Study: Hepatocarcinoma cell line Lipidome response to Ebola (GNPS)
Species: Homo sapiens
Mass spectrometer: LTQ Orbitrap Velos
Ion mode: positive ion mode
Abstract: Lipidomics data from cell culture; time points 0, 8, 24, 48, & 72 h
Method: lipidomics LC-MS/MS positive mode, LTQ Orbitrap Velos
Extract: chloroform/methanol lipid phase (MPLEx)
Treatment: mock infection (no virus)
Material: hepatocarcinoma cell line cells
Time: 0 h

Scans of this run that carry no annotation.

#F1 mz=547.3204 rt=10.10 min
529.3929 | 100
530.4159 | 46
528.7205 | 26
487.2125 | 20
417.3092 | 16
511.3780 | 11
485.4686 | 9
489.2043 | 8
459.2484 | 8
473.2976 | 6
501.4041 | 6
503.0971 | 6
512.4050 | 6
471.4785 | 5
431.4184 | 4
345.1230 | 4
255.1438 | 4
269.0192 | 4

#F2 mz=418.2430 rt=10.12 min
401.2979 | 100
363.2072 | 33
402.2002 | 25
359.1120 | 21
383.3191 | 15
361.3017 | 11
275.2391 | 10
123.1537 | 10
375.3621 | 10
377.2652 | 9
177.2060 | 9
289.3117 | 9
400.3682 | 8
305.1568 | 8
293.2346 | 7
384.2608 | 7
373.3324 | 6
165.1728 | 6

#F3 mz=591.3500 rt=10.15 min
573.4636 | 100
574.4254 | 43
461.2745 | 24
572.5815 | 15
531.5201 | 15
555.3260 | 14
503.3074 | 13
533.3927 | 13
405.1248 | 10
530.9111 | 9
556.3928 | 9
529.4384 | 9
255.2007 | 7
403.2865 | 6
279.2000 | 6
417.3019 | 6
401.1689 | 6
477.3342 | 5

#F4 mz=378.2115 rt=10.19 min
360.3063 | 100
115.0561 | 57
361.3158 | 51
99.1385 | 46
123.1228 | 39
157.1495 | 35
113.0945 | 31
97.0328 | 28
359.3487 | 28
248.1698 | 25
101.1144 | 25
111.1489 | 24
343.1407 | 23
141.1657 | 22
342.3192 | 19
109.0806 | 18
155.1750 | 14
159.1674 | 14

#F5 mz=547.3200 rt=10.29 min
529.4272 | 100
530.3670 | 40
417.3139 | 19
528.5292 | 17
487.2601 | 16
489.3611 | 10
459.3914 | 10
511.4007 | 8
485.4727 | 8
512.3954 | 8
538.4385 | 8
371.2154 | 6
403.3009 | 5
377.3461 | 5
471.4634 | 5
501.3709 | 5
447.4706 | 5
515.3089 | 5

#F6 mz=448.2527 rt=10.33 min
431.2242 | 100
430.4001 | 62
429.3593 | 59
318.1992 | 56
413.3149 | 36
169.0794 | 33
290.1753 | 32
123.1571 | 27
115.0764 | 21
157.1464 | 21
99.1317 | 20
113.1211 | 20
432.2216 | 19
289.1471 | 16
109.0617 | 16
388.2937 | 15
101.0607 | 15
371.2444 | 13

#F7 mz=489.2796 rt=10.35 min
471.3286 | 100
472.3666 | 35
480.8241 | 26
401.0337 | 25
470.3192 | 18
431.2821 | 15
445.2264 | 15
453.4552 | 13
429.3131 | 11
317.1695 | 9
454.3233 | 9
443.4138 | 8
389.1772 | 8
413.3447 | 8
359.2748 | 7
377.2129 | 7
375.2497 | 6
319.2394 | 5

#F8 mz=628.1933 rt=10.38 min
371.1362 | 100
445.1276 | 45
223.0718 | 37
355.0998 | 34
593.2263 | 31
610.7963 | 8
429.0805 | 6
225.1244 | 5
609.5714 | 5
389.0908 | 5
207.0023 | 4
611.5777 | 4
297.0406 | 3
592.1539 | 3
209.1371 | 2
267.1417 | 2
577.0903 | 2
568.3121 | 2

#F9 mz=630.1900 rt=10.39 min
373.1599 | 100
371.2181 | 71
595.2682 | 60
447.1624 | 54
225.1469 | 42
223.0786 | 41
372.1281 | 41
357.2061 | 28
613.3931 | 20
355.1229 | 18
224.1805 | 18
445.1255 | 16
356.1140 | 16
612.5417 | 15
446.2216 | 12
594.2908 | 9
373.8295 | 8
569.2314 | 8

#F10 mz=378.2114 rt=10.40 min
360.3137 | 100
361.3170 | 70
99.0569 | 57
115.1102 | 53
101.1346 | 42
123.1546 | 42
359.3662 | 40
248.1819 | 36
318.2041 | 32
142.0946 | 27
157.1502 | 22
141.0388 | 21
111.1471 | 19
109.1201 | 16
131.1328 | 16
331.3588 | 15
343.3082 | 13
206.2343 | 13

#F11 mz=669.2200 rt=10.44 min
651.6791 | 100
539.5429 | 85
581.5338 | 74
609.4835 | 68
611.5277 | 64
633.3865 | 50
481.4496 | 44
383.2215 | 44
650.6102 | 39
425.3805 | 38
295.2641 | 38
253.0114 | 37
367.2794 | 35
437.3431 | 35
195.2204 | 34
449.4686 | 34
551.2326 | 33
531.6060 | 33

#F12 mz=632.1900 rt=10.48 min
373.1852 | 100
597.4026 | 93
613.6071 | 66
374.1872 | 56
615.4041 | 56
375.2415 | 53
614.6481 | 47
225.1279 | 40
449.2219 | 38
447.2452 | 37
501.3122 | 34
359.1216 | 33
357.2905 | 30
371.1833 | 30
502.5570 | 27
372.3335 | 23
358.0557 | 23
224.1726 | 21

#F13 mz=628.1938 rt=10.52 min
371.0988 | 100
355.0917 | 37
445.1617 | 36
223.0594 | 36
593.1801 | 33
610.9908 | 11
225.0973 | 6
429.1609 | 6
389.0770 | 5
207.0509 | 5
611.6272 | 4
609.8046 | 4
297.0821 | 3
497.2963 | 3
241.1825 | 3
592.5125 | 3
382.1614 | 2
415.3155 | 2

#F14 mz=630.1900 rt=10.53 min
373.1880 | 100
595.3954 | 67
447.1237 | 62
372.1516 | 47
223.1236 | 47
225.1277 | 47
613.3948 | 43
371.1206 | 38
445.3589 | 30
357.2406 | 27
356.2199 | 25
612.5744 | 24
355.1277 | 22
224.1025 | 19
430.8703 | 15
207.0898 | 14
611.6223 | 13
353.3131 | 11

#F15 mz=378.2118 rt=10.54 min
361.3355 | 100
360.3441 | 87
115.0553 | 56
141.1127 | 50
157.1168 | 49
359.3796 | 46
99.1007 | 45
113.1512 | 41
123.0888 | 41
101.1110 | 40
248.2437 | 38
97.1127 | 36
111.1077 | 33
109.1288 | 26
95.1258 | 22
343.3520 | 21
131.0479 | 17
289.2659 | 15

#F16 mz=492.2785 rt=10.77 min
474.3474 | 100
473.4210 | 92
475.2718 | 53
362.1698 | 37
432.2686 | 35
123.0967 | 30
433.2843 | 17
446.3024 | 15
457.3450 | 15
431.3159 | 14
111.1042 | 14
434.3927 | 14
456.4609 | 14
157.1488 | 13
429.2204 | 13
115.0880 | 11
447.4205 | 11
425.3131 | 10

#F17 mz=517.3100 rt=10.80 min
499.4384 | 100
500.4619 | 41
387.3788 | 33
457.3540 | 31
459.4923 | 27
429.3860 | 21
255.2026 | 21
498.5332 | 19
481.2555 | 18
482.3195 | 14
441.3831 | 12
327.1022 | 12
443.3514 | 12
311.2129 | 12
329.2274 | 10
347.3483 | 10
473.3564 | 10
369.2042 | 9

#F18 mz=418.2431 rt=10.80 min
123.0801 | 100
109.1015 | 66
401.3029 | 64
359.1807 | 54
99.0442 | 44
374.8361 | 42
123.0417 | 40
123.1170 | 40
135.1173 | 39
282.7552 | 35
401.2449 | 34
207.8337 | 34
191.0698 | 33
184.8364 | 33
144.1013 | 33
415.4220 | 32
142.1732 | 32
363.1551 | 32

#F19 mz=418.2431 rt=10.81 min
401.2858 | 100
363.0169 | 30
402.2329 | 30
359.2645 | 21
383.2647 | 12
331.2844 | 12
400.4877 | 11
361.3574 | 10
373.3344 | 9
375.3702 | 7
123.1174 | 7
410.0741 | 7
137.0497 | 6
305.2892 | 6
391.1880 | 6
377.2486 | 5
261.0752 | 5
251.2952 | 5

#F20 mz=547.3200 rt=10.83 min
529.4497 | 100
530.3954 | 34
417.3476 | 18
528.6710 | 17
459.3448 | 15
489.4852 | 13
487.4601 | 11
503.3819 | 9
512.5066 | 7
473.3825 | 7
311.3005 | 5
265.2556 | 5
485.3141 | 4
405.4900 | 4
419.2421 | 4
501.3741 | 4
538.8811 | 4
269.1736 | 4

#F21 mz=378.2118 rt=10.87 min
360.3975 | 100
361.2378 | 97
123.0867 | 71
99.0925 | 66
248.1480 | 61
115.1352 | 55
141.1303 | 52
113.0564 | 45
156.9967 | 44
97.1350 | 40
359.3398 | 39
111.0803 | 32
101.0977 | 29
318.2030 | 23
171.0940 | 21
301.2675 | 21
231.1754 | 20
142.1323 | 20

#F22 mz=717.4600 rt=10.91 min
700.4365 | 100
644.3903 | 35
191.1444 | 14
532.1950 | 10
588.4104 | 6
410.2829 | 5
508.3182 | 2
698.7904 | 2
587.6714 | 1
325.2990 | 1

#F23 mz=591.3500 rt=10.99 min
573.5428 | 100
574.4555 | 36
461.2554 | 25
531.3628 | 25
572.7160 | 24
503.4911 | 13
529.3624 | 13
547.4629 | 12
533.5307 | 11
403.3209 | 10
517.3123 | 9
532.9026 | 8
555.4106 | 7
515.3675 | 6
497.4394 | 6
491.4580 | 6
487.5244 | 6
447.3320 | 6

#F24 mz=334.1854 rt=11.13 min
317.2547 | 100
316.2448 | 91
113.1357 | 40
299.0822 | 36
169.0948 | 30
111.0864 | 29
115.1115 | 28
99.0516 | 28
149.0862 | 25
157.1110 | 25
109.0987 | 24
171.0708 | 24
274.2534 | 23
123.1555 | 20
204.2199 | 12
305.9722 | 11
283.3378 | 11
276.2046 | 10

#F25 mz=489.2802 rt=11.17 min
471.4121 | 100
472.3882 | 30
480.9067 | 27
415.2013 | 24
401.1912 | 20
317.1739 | 16
429.2900 | 15
377.2079 | 11
453.4700 | 10
454.3984 | 10
431.3291 | 9
433.2863 | 8
359.1716 | 8
389.1141 | 8
470.3322 | 7
443.3118 | 7
400.4248 | 6
357.0185 | 6

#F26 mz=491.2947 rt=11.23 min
474.3214 | 100
473.3413 | 63
362.1179 | 57
475.2944 | 41
457.3691 | 34
432.3825 | 27
123.0993 | 17
431.5002 | 14
418.2182 | 13
429.3840 | 13
433.3669 | 12
248.1471 | 12
157.1101 | 11
445.3762 | 11
404.2652 | 11
434.4041 | 10
456.3765 | 10
425.3106 | 10

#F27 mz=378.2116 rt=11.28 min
360.3218 | 100
361.2320 | 65
99.1039 | 64
123.1083 | 46
157.1148 | 43
115.1105 | 40
248.1732 | 37
111.1137 | 36
359.3530 | 34
141.0452 | 33
113.0937 | 30
101.0843 | 26
142.1115 | 25
109.1442 | 19
304.3589 | 19
137.1173 | 17
85.0853 | 15
317.3058 | 15

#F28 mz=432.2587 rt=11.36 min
98.9838 | 100
113.0598 | 92
123.0802 | 71
123.1168 | 70
313.3020 | 66
109.1010 | 64
415.3186 | 62
137.0963 | 60
99.0440 | 57
149.1321 | 45
198.1598 | 42
121.1011 | 41
95.0849 | 39
428.7734 | 37
218.8329 | 36
373.4309 | 35
142.0728 | 35
388.2323 | 35

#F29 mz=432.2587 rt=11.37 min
415.3221 | 100
416.2697 | 45
373.0077 | 15
397.2297 | 14
375.1878 | 13
414.3766 | 10
398.1974 | 10
344.9743 | 8
333.2112 | 8
275.2655 | 7
311.2675 | 7
127.1580 | 6
141.1474 | 6
359.2312 | 6
271.0969 | 5
319.2753 | 5
377.1576 | 5
279.1348 | 5

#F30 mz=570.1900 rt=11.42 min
521.1705 | 100
553.4465 | 44
373.1737 | 24
371.2170 | 20
552.4805 | 13
535.5018 | 11
372.2921 | 7
439.3267 | 6
510.2334 | 5
551.5258 | 5
481.4214 | 5
323.2792 | 4
493.4434 | 4
554.0691 | 4
325.0886 | 4
357.2332 | 4
251.1315 | 4
509.3328 | 3

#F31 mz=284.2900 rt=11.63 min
266.1972 | 100
267.1989 | 45
248.2399 | 25
238.2550 | 19
226.2193 | 12
200.2329 | 10
249.2927 | 10
210.1806 | 8
242.1196 | 7
170.1662 | 7
225.1344 | 6
97.1121 | 5
256.2116 | 5
113.1198 | 5
224.1636 | 5
178.1776 | 5
181.0695 | 4
139.0977 | 4

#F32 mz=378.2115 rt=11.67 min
360.3290 | 100
97.1317 | 57
361.2564 | 54
248.2239 | 46
114.9733 | 45
123.1299 | 42
157.1175 | 39
113.0515 | 37
359.4040 | 30
141.1479 | 30
289.3414 | 28
343.2802 | 21
101.1173 | 20
171.1413 | 18
235.0581 | 16
142.1786 | 13
332.2820 | 13
331.3992 | 12

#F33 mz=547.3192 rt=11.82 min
529.4448 | 100
530.4770 | 40
417.1169 | 17
528.4383 | 14
489.4330 | 12
487.2665 | 11
459.4969 | 11
512.4204 | 8
485.4895 | 8
511.4418 | 7
447.3314 | 5
401.3513 | 4
139.1455 | 4
285.0690 | 4
538.7825 | 4
271.1645 | 4
433.3801 | 4
329.1524 | 4

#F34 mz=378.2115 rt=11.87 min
360.3210 | 100
115.1203 | 45
99.1319 | 43
361.2475 | 41
123.1239 | 40
97.0640 | 35
359.3796 | 33
113.0693 | 33
248.2570 | 28
343.2015 | 27
101.1148 | 25
141.1767 | 24
156.8887 | 23
318.2661 | 20
109.1226 | 17
155.1474 | 13
169.2004 | 11
320.2672 | 11

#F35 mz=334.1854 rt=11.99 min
317.1730 | 100
316.2927 | 78
97.0751 | 35
101.0807 | 31
115.1138 | 31
113.1180 | 31
299.1831 | 28
141.1812 | 19
169.1216 | 18
157.0757 | 16
149.1435 | 16
204.1985 | 15
274.3105 | 14
123.1376 | 13
298.0673 | 12
167.1895 | 9
187.1584 | 8
125.1083 | 8

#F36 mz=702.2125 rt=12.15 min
355.0701 | 100
359.0285 | 30
223.0637 | 28
341.0177 | 27
285.0095 | 26
281.0516 | 22
299.0618 | 19
149.0446 | 14
225.0428 | 9
429.0885 | 7
267.0005 | 5
297.0797 | 4
391.8626 | 4
163.9355 | 3
631.3049 | 3
307.8350 | 3
337.0799 | 3
265.8961 | 3

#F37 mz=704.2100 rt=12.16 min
447.1778 | 100
431.1609 | 83
669.3899 | 75
429.1531 | 46
430.1654 | 40
445.1195 | 38
668.7496 | 37
446.2014 | 36
371.1364 | 36
373.1520 | 34
357.1505 | 29
372.0484 | 23
355.1786 | 21
223.0545 | 19
299.0900 | 18
225.1723 | 16
297.0444 | 13
356.1621 | 12

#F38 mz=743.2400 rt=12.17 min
725.5688 | 100
613.4012 | 72
655.4684 | 56
683.4155 | 52
439.2492 | 43
685.3201 | 36
707.4348 | 34
699.6370 | 33
309.3278 | 33
499.4420 | 31
485.3113 | 31
724.6315 | 31
669.2678 | 30
311.2850 | 30
564.6207 | 30
399.3867 | 28
456.5555 | 28
524.3149 | 27

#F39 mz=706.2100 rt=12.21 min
671.3624 | 100
447.2869 | 85
431.2364 | 57
449.2214 | 42
433.1831 | 41
670.6358 | 32
357.1148 | 30
448.1727 | 26
446.3189 | 26
373.2289 | 25
432.2103 | 24
374.2097 | 23
430.2439 | 20
372.1385 | 14
689.4729 | 13
688.6670 | 12
655.2083 | 12
225.0640 | 12

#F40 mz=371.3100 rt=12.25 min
259.2085 | 100
355.0869 | 91
129.0259 | 38
147.0770 | 35
241.1616 | 35
111.0344 | 11
101.0399 | 2
353.1805 | 2

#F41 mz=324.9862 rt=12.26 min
307.2473 | 100
306.2672 | 27
279.2167 | 19
265.1511 | 18
237.2576 | 16
123.0903 | 15
267.2749 | 15
289.2298 | 11
137.1628 | 10
283.2950 | 10
181.1010 | 9
195.1847 | 8
139.0797 | 8
177.1738 | 6
251.2374 | 5
197.1225 | 5
209.0962 | 5
99.1063 | 4

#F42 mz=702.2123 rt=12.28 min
355.0704 | 100
223.0639 | 37
341.0189 | 26
285.0096 | 24
359.0294 | 23
299.0627 | 21
281.0520 | 20
149.0446 | 18
225.0443 | 13
429.0980 | 8
371.1010 | 7
94.0716 | 6
599.3632 | 6
316.0883 | 6
492.4923 | 6
364.2961 | 5
114.0977 | 5
296.1539 | 5

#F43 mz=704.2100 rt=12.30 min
669.1415 | 100
447.1177 | 89
431.1205 | 77
429.1240 | 44
372.1725 | 31
371.1870 | 27
357.1732 | 27
373.1743 | 27
445.1736 | 23
223.0833 | 22
446.2159 | 21
430.1547 | 19
355.1140 | 17
225.1532 | 14
356.2095 | 13
521.2723 | 13
653.2386 | 11
687.4182 | 11

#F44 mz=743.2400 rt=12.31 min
725.5588 | 100
613.4186 | 100
724.5905 | 68
555.3707 | 52
683.1646 | 46
611.5268 | 45
669.4689 | 41
513.4131 | 40
655.5326 | 38
383.3094 | 38
658.3760 | 36
366.8669 | 32
711.3774 | 32
685.5110 | 32
699.5729 | 31
325.2307 | 30
553.1411 | 30
411.2782 | 28

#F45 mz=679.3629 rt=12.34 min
661.6693 | 100
633.6719 | 32
207.2200 | 26
619.4315 | 25
621.5685 | 25
227.2425 | 24
379.1566 | 24
479.8768 | 24
549.4016 | 23
662.9464 | 21
591.4271 | 21
605.6403 | 20
307.2852 | 19
623.6097 | 19
635.4221 | 18
363.2178 | 18
491.5089 | 16
347.3112 | 16

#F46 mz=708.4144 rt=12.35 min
621.2985 | 100
509.1663 | 91
667.2066 | 75
154.9978 | 74
108.0056 | 68
163.9837 | 65
153.0904 | 65
259.1097 | 57
608.5817 | 57
148.8490 | 53
162.0570 | 51

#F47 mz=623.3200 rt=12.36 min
623.3173 | 100
434.1576 | 91
433.1546 | 64
147.1171 | 11
435.1602 | 11
244.9978 | 11
377.0918 | 9
378.0953 | 9
148.1205 | 6
295.1095 | 5
296.1135 | 5
321.0290 | 5
566.2515 | 4
189.1640 | 4
510.1870 | 4
239.0471 | 3
190.1673 | 3
223.0527 | 3

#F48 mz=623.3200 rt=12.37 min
566.3270 | 100
434.2300 | 91
433.2555 | 64
510.2729 | 44
435.1903 | 18
567.3173 | 17
509.3462 | 16
565.3371 | 15
336.2267 | 11
377.1440 | 11
378.1707 | 10
454.1708 | 10
272.2468 | 10
335.2707 | 10
271.2352 | 8
511.2770 | 7
279.1666 | 7
352.2635 | 7

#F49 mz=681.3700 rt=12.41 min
622.5204 | 100
621.4915 | 38
639.4766 | 27
625.3939 | 13
663.5283 | 9
537.4003 | 6
365.1065 | 5
662.2950 | 5
535.3504 | 4
452.4268 | 4
559.5817 | 4
551.5323 | 4
565.3001 | 3
593.3386 | 3
395.2431 | 3
377.1731 | 3
636.5417 | 3
509.3376 | 3

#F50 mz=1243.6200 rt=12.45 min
622.4330 | 100
621.3910 | 56
623.3669 | 45
511.1904 | 3
375.3176 | 2
567.4280 | 1
624.2319 | 1
1187.9698 | 1
628.5709 | 1
509.3375 | 1
566.4701 | 1

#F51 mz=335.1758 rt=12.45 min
279.1444 | 100
243.2044 | 51
271.1856 | 39
223.0850 | 22
277.1466 | 10
281.2300 | 8
215.1882 | 8
213.2334 | 6
295.1795 | 6
317.2037 | 5
205.1054 | 5
231.2446 | 3
193.1345 | 3
249.0906 | 3
253.2280 | 3
159.1187 | 2
305.2987 | 2
197.1881 | 2

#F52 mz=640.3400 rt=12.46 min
623.4304 | 100
434.2224 | 27
584.4473 | 26
433.2323 | 16
388.2487 | 8
583.5670 | 6
621.8245 | 5
510.3069 | 4
528.1996 | 4
320.6765 | 3
331.2137 | 3
580.4683 | 3
369.2441 | 3
387.2751 | 2
481.5831 | 2
332.2425 | 2
605.5917 | 2
582.6197 | 2

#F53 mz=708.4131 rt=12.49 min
621.2806 | 100
622.4506 | 38
476.3523 | 19
389.2079 | 18
607.5029 | 17
505.8754 | 16
448.4234 | 15
623.5696 | 12
416.4431 | 11
639.2531 | 11
631.6445 | 10
662.7425 | 9
241.1787 | 9
565.4321 | 9
690.6757 | 9
661.5058 | 9
462.4266 | 8
664.4559 | 8

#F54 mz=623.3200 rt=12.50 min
623.3171 | 100
434.1573 | 77
433.1543 | 52
435.1596 | 12
147.1169 | 10
244.9975 | 10
377.0917 | 9
378.0950 | 8
148.1203 | 5
295.1095 | 5
321.0291 | 4
189.1640 | 4
566.2496 | 4
296.1129 | 3
510.1883 | 3
239.0473 | 3
190.1672 | 3
223.0519 | 2

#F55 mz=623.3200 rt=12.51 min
566.3560 | 100
434.2133 | 85
433.2144 | 58
567.3290 | 48
510.2701 | 43
511.2618 | 18
435.2153 | 16
565.3353 | 15
336.2260 | 15
509.2491 | 12
272.2461 | 12
377.1736 | 11
454.1769 | 10
271.2603 | 10
335.2253 | 9
242.2285 | 8
378.1111 | 8
279.1717 | 7

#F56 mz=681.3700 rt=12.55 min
622.4045 | 100
621.3460 | 51
663.3311 | 40
551.3994 | 16
184.0425 | 10
425.2575 | 9
493.3348 | 9
637.2576 | 8
406.6555 | 7
565.3426 | 7
623.3470 | 7
651.3615 | 7
664.6312 | 6
593.6648 | 6
435.2455 | 6
449.4217 | 6
609.4764 | 6
320.8702 | 6

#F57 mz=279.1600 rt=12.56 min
205.0496 | 100
149.0483 | 28
261.2523 | 21
223.1737 | 18
215.2197 | 18
167.0709 | 13
243.2425 | 6
219.2173 | 4
221.2092 | 4
233.2395 | 3
187.2096 | 2
165.2088 | 1
139.1632 | 1
237.2254 | 1
251.2522 | 1
225.1952 | 1
159.1379 | 1

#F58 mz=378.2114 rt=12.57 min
360.2814 | 100
361.2309 | 87
115.0947 | 62
113.0646 | 60
99.1000 | 52
248.2157 | 43
141.0397 | 37
359.2858 | 32
111.1211 | 31
101.0787 | 31
97.0875 | 29
157.1668 | 26
142.1343 | 19
109.1460 | 18
231.1472 | 18
125.0971 | 17
322.0610 | 13
334.1387 | 12

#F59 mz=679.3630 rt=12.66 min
661.5753 | 100
662.5549 | 76
184.1562 | 39
621.5268 | 33
549.3367 | 30
660.6395 | 25
619.4656 | 23
591.5108 | 15
435.3070 | 14
479.5174 | 13
491.4554 | 11
643.5522 | 10
447.4128 | 10
565.4019 | 10
433.3716 | 9
579.3958 | 8
617.6683 | 8
421.3285 | 8

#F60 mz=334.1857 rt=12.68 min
317.1971 | 100
316.2672 | 98
101.0469 | 34
149.0742 | 32
169.1248 | 32
97.0799 | 27
157.1254 | 27
170.9614 | 23
113.1201 | 22
115.1534 | 21
274.2385 | 20
299.1732 | 20
123.1562 | 18
109.1473 | 16
204.1717 | 15
95.0880 | 15
153.1701 | 14
167.1201 | 12

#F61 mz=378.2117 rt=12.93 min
360.3349 | 100
99.0880 | 62
115.1355 | 55
113.1112 | 50
97.0793 | 48
361.2839 | 44
157.1361 | 43
248.2390 | 41
123.0847 | 34
141.1411 | 34
101.0916 | 23
318.2485 | 16
289.3500 | 15
155.2014 | 14
171.1394 | 14
343.3412 | 14
287.2358 | 13
137.1538 | 13

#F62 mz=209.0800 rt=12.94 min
148.9948 | 100
191.0441 | 95
167.0710 | 52
151.1529 | 6
163.0862 | 6
139.1833 | 3
113.1331 | 3
135.1187 | 3
153.1753 | 3
100.0127 | 3
181.2254 | 2
123.1453 | 2
192.2357 | 1
173.1466 | 1
133.1478 | 1

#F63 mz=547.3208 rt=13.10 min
529.4305 | 100
530.3459 | 42
237.1888 | 24
528.7604 | 17
417.2471 | 17
473.5488 | 15
487.3552 | 12
489.4389 | 11
459.1956 | 11
209.1600 | 10
485.4094 | 9
501.3906 | 8
512.3956 | 6
511.4053 | 6
121.0461 | 6
321.3534 | 6
123.1525 | 6
373.1938 | 6

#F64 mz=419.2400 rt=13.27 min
275.1290 | 100
127.0755 | 93
401.3694 | 83
293.1596 | 57
85.1148 | 33
363.2325 | 15
383.2785 | 13
402.3387 | 12
361.2733 | 12
400.6543 | 11
149.0219 | 10
113.1138 | 10
359.2649 | 9
331.3174 | 9
279.1537 | 8
261.2494 | 7
273.3071 | 7
319.3622 | 7

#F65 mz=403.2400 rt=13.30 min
385.3120 | 100
329.3061 | 32
384.3320 | 31
386.3306 | 26
367.2841 | 17
343.2685 | 16
271.2061 | 14
347.3912 | 11
255.2097 | 10
361.3331 | 9
303.0613 | 9
326.2664 | 8
123.1068 | 8
366.4003 | 8
368.3547 | 8
311.3047 | 7
375.4487 | 6
345.2328 | 6

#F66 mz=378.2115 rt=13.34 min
360.3336 | 100
361.1660 | 75
99.0320 | 72
157.0583 | 46
115.1248 | 44
248.2444 | 40
111.1379 | 31
113.0735 | 28
123.1291 | 28
141.0847 | 21
101.0880 | 18
137.0968 | 18
359.2823 | 18
318.0198 | 17
142.1824 | 16
85.0762 | 15
311.2304 | 15
173.1727 | 14

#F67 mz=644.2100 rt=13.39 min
595.1277 | 100
357.1653 | 38
373.1521 | 25
371.0609 | 24
609.4686 | 21
355.1884 | 20
447.2506 | 20
372.1794 | 18
627.4781 | 14
356.1995 | 14
445.2054 | 11
626.5344 | 10
223.1494 | 9
579.2505 | 8
446.2180 | 7
225.1432 | 6
556.5771 | 5
635.3817 | 5

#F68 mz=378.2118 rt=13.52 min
360.2740 | 100
97.1286 | 66
248.0260 | 62
361.2101 | 55
115.0825 | 52
99.0953 | 48
111.0599 | 47
359.2840 | 46
157.1322 | 45
101.1027 | 42
113.1098 | 42
141.1545 | 41
318.1758 | 33
123.1358 | 29
343.2559 | 28
332.2906 | 26
342.3452 | 20
137.1249 | 18

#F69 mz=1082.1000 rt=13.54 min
1064.9811 | 100
601.0831 | 63
573.1157 | 55
1063.7233 | 8
619.3037 | 7
1065.6302 | 4
952.6483 | 4
837.7424 | 3
982.2502 | 3
765.6348 | 3
997.3829 | 3
779.7344 | 3
889.2759 | 3
609.3742 | 3
949.8586 | 3
885.4156 | 2
429.2118 | 2
1023.8285 | 2

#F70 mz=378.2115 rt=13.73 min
360.3591 | 100
99.0762 | 47
361.2022 | 44
157.1805 | 40
115.1356 | 37
97.0484 | 24
248.2142 | 24
359.3786 | 24
113.0727 | 23
142.0987 | 22
318.1367 | 21
141.1570 | 19
289.2446 | 15
290.2721 | 14
320.3376 | 12
155.1364 | 11
311.2350 | 9
85.0889 | 9

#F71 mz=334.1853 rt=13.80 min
317.1794 | 100
316.2063 | 74
149.1185 | 31
101.0186 | 25
169.0394 | 24
123.1620 | 22
113.1158 | 21
171.1320 | 20
187.0575 | 16
111.1061 | 15
298.3477 | 15
155.1529 | 13
259.1496 | 13
99.1289 | 13
125.1603 | 12
157.1492 | 11
299.1004 | 10
275.2198 | 10

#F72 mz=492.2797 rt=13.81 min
270.2788 | 100
474.4764 | 48
473.4483 | 30
475.3922 | 26
362.2643 | 20
432.4051 | 15
433.3549 | 12
123.1490 | 11
157.0457 | 10
113.0339 | 7
457.3746 | 5
404.4634 | 5
429.4064 | 5
431.4204 | 5
361.3493 | 4
425.3120 | 4
215.0787 | 4
248.2146 | 4

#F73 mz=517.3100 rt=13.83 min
499.4418 | 100
457.4064 | 31
500.4438 | 29
387.3214 | 23
459.3407 | 19
471.4952 | 13
385.2384 | 12
475.3516 | 10
311.2052 | 10
255.1952 | 10
456.7966 | 10
443.2257 | 9
331.3079 | 9
327.2709 | 8
371.2936 | 8
253.2684 | 8
441.4612 | 7
427.2077 | 7

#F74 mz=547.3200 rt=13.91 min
529.4556 | 100
530.3694 | 50
417.2582 | 24
311.2494 | 19
528.5457 | 16
487.3594 | 14
511.5420 | 9
447.3689 | 9
459.4362 | 9
512.4634 | 9
503.4893 | 7
123.1499 | 6
489.3736 | 6
485.4810 | 6
289.2513 | 5
515.3923 | 5
403.0491 | 5
237.2868 | 5
